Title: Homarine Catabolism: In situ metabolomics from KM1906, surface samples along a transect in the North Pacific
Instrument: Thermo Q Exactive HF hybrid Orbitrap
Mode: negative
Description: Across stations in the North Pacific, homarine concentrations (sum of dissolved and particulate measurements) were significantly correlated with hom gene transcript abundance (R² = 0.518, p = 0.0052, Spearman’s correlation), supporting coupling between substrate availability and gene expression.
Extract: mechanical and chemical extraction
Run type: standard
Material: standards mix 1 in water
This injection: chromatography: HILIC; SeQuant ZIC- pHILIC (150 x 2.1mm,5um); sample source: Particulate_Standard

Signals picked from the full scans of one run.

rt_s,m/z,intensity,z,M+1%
482,94.931,7.0e4,-,-
482,125.899,5.5e4,-,-
482,61.027,5.2e4,-,-
484,109.040,2.7e5,-,-
485,168.836,1.6e5,-,-
485,96.969,1.5e5,-,-
485,172.830,1.2e5,-,-
486,287.912,2.2e5,-,-
486,289.909,9.9e4,-,-
486,98.966,8.9e4,-,-
486,365.889,6.6e4,-,-
486,74.961,5.9e4,-,-
487,136.891,1.2e5,-,-
487,123.901,1.1e5,-,-
487,212.017,1.1e5,-,-
487,95.984,8.6e4,-,-
487,146.024,7.6e4,-,-
488,170.833,2.5e5,-,-
488,92.927,8.9e4,-,-
488,94.924,7.9e4,-,-
488,109.941,5.6e4,-,-
488,148.961,5.5e4,-,-
489,128.034,1.4e5,-,-
489,227.078,1.1e5,-,-
489,268.902,9.1e4,-,-
489,72.992,5.8e4,-,-
489,174.828,5.7e4,-,-
489,61.037,4.7e4,-,-
490,212.928,1.3e5,-,-
491,82.040,1.5e5,-,-
491,165.040,9.5e4,-,-
491,105.045,9.3e4,-,-
491,123.055,9.2e4,-,-
491,92.024,9.0e4,-,-
491,137.035,6.1e4,-,-
491,87.008,6.1e4,-,-
492,93.044,1.2e5,-,-
492,297.153,7.7e4,-,-
492,93.018,6.8e4,-,-
492,124.033,5.7e4,-,-
493,105.018,1.5e5,-,-
493,290.906,8.0e4,-,-
493,201.113,5.3e4,-,-
493,91.980,4.9e4,-,-
495,212.132,1.0e5,-,-
496,134.894,2.7e5,-,-
496,227.076,1.2e5,-,-
498,117.091,2.4e5,-,-
498,146.053,1.8e5,-,-
498,366.887,1.5e5,-,-
499,211.931,1.4e5,-,-
500,250.093,7.6e4,-,-
501,95.028,7.6e4,-,-
501,118.926,5.3e4,-,-
502,212.937,5.9e4,-,-
502,123.990,4.9e4,-,-
503,315.097,1.9e5,-,-
503,61.115,1.4e5,-,-
503,65.013,9.2e4,-,-
503,148.051,9.1e4,-,-
503,166.050,8.3e4,-,-
503,169.098,7.7e4,-,-
503,95.024,7.4e4,-,-
503,81.045,6.3e4,-,-
504,128.034,3.2e5,-,-
504,275.104,1.6e5,-,-
504,86.024,1.1e5,-,-
504,154.087,9.2e4,-,-
504,136.051,7.8e4,-,-
504,65.997,7.8e4,-,-
504,146.024,7.4e4,-,-
504,273.883,6.2e4,-,-
504,180.958,5.9e4,-,-
505,212.132,1.3e5,-,-
505,164.071,7.3e4,-,-
505,91.980,5.3e4,-,-
505,315.084,1.7e5,-,-
507,96.984,2.7e5,-,-
507,295.120,1.6e5,-,-
507,220.046,1.3e5,-,-
507,129.055,7.2e4,-,-
508,82.029,1.1e5,-,-
508,151.039,8.0e4,-,-
508,283.630,6.3e4,-,-
509,143.107,2.7e5,-,-
509,61.018,2.6e5,-,-
509,117.091,2.1e5,-,-
509,212.240,1.5e5,-,-
509,312.899,1.1e5,-,-
509,94.931,9.9e4,-,-
509,82.040,9.9e4,-,-
509,146.024,8.8e4,-,-
509,238.128,6.9e4,-,-
510,202.048,1.5e5,-,-
510,93.044,1.3e5,-,-
510,188.093,8.4e4,-,-
511,206.163,7.8e4,-,-
511,112.998,7.7e4,-,-
511,227.057,6.8e4,-,-
512,150.937,7.8e4,-,-
513,354.032,2.9e5,-,-
513,297.153,8.3e4,-,-
513,163.039,4.9e4,-,-
514,370.869,1.2e5,-,-
514,118.926,7.2e4,-,-
515,71.013,8.8e4,-,-
515,212.937,8.6e4,-,-
515,124.039,5.4e4,-,-
516,102.055,1.6e5,-,-
516,273.884,9.1e4,-,-
517,129.055,6.0e4,-,-
517,135.960,4.5e4,-,-
518,135.029,8.7e4,-,-
519,92.024,1.2e5,-,-
519,65.013,7.6e4,-,-
519,91.980,4.8e4,-,-
520,101.060,3.2e5,-,-
520,78.966,2.7e5,-,-
520,173.081,1.1e5,-,-
520,215.082,8.0e4,-,-
520,164.035,7.5e4,-,-
520,99.925,7.3e4,-,-
520,339.904,6.6e4,-,-
520,198.954,5.9e4,-,-
520,61.027,4.9e4,-,-
521,265.148,8.6e4,-,-
522,153.017,8.6e4,-,-
524,100.039,6.2e4,-,-
524,95.024,5.2e4,-,-
524,186.062,1.1e5,-,-
524,114.935,1.0e5,-,-
524,136.936,7.7e4,-,-
524,134.972,6.9e4,-,-
525,227.057,1.0e5,-,-
525,135.035,7.4e4,-,-
525,255.044,6.5e4,-,-
526,79.956,7.2e4,-,-
526,95.028,6.7e4,-,-
527,273.055,9.8e4,-,-
528,227.073,1.2e5,-,-
528,481.008,1.2e5,-,-
528,415.981,9.8e4,-,-
528,101.023,6.5e4,-,-
529,243.045,2.6e5,-,-
529,289.032,1.5e5,-,-
529,137.071,1.3e5,-,-
529,560.875,7.6e4,-,-
529,274.881,5.3e4,-,-
530,225.052,7.3e4,-,-
530,147.029,6.4e4,-,-
531,294.888,8.1e4,-,-
531,198.954,5.6e4,-,-
532,259.040,2.4e5,-,-
532,169.061,8.0e4,-,-
532,146.024,7.5e4,-,-
532,269.942,6.3e4,-,-
532,122.967,4.8e4,-,-
533,199.007,1.2e5,-,-
533,166.034,1.0e5,-,-
533,130.040,7.1e4,-,-
533,439.051,9.6e4,-,-
533,133.984,5.8e4,-,-
534,65.013,1.1e5,-,-
534,145.051,6.9e4,-,-
534,163.061,6.8e4,-,-
534,188.105,6.2e4,-,-
534,329.025,4.9e4,-,-
535,165.041,1.1e5,-,-
535,188.107,5.9e4,-,-
535,71.013,5.7e4,-,-
535,283.630,5.3e4,-,-
536,121.051,9.7e4,-,-
537,61.017,2.9e5,-,-
537,61.001,1.9e5,-,-
537,212.240,1.2e5,-,-
537,78.918,1.1e5,-,-
537,94.931,9.9e4,-,-
538,212.236,3.0e5,-,-
538,95.028,1.1e5,-,-
538,312.899,7.5e4,-,-
538,127.075,5.2e4,-,-
539,227.089,2.3e5,-,-
539,145.097,5.8e4,-,-
540,209.090,2.2e5,-,-
540,124.041,5.6e4,-,-
540,124.064,5.0e4,-,-
541,76.990,2.6e5,-,-
541,164.034,6.5e4,-,-
541,87.008,6.4e4,-,-
542,273.884,7.6e4,-,-
542,175.061,5.6e4,-,-
543,339.904,7.0e4,-,-
544,93.044,7.3e4,-,-
544,121.051,7.3e4,-,-
544,297.153,5.5e4,-,-
545,131.035,5.5e4,-,-
545,116.933,4.9e4,-,-
546,117.018,9.3e4,-,-
546,96.969,7.7e4,-,-
546,238.007,7.2e4,-,-
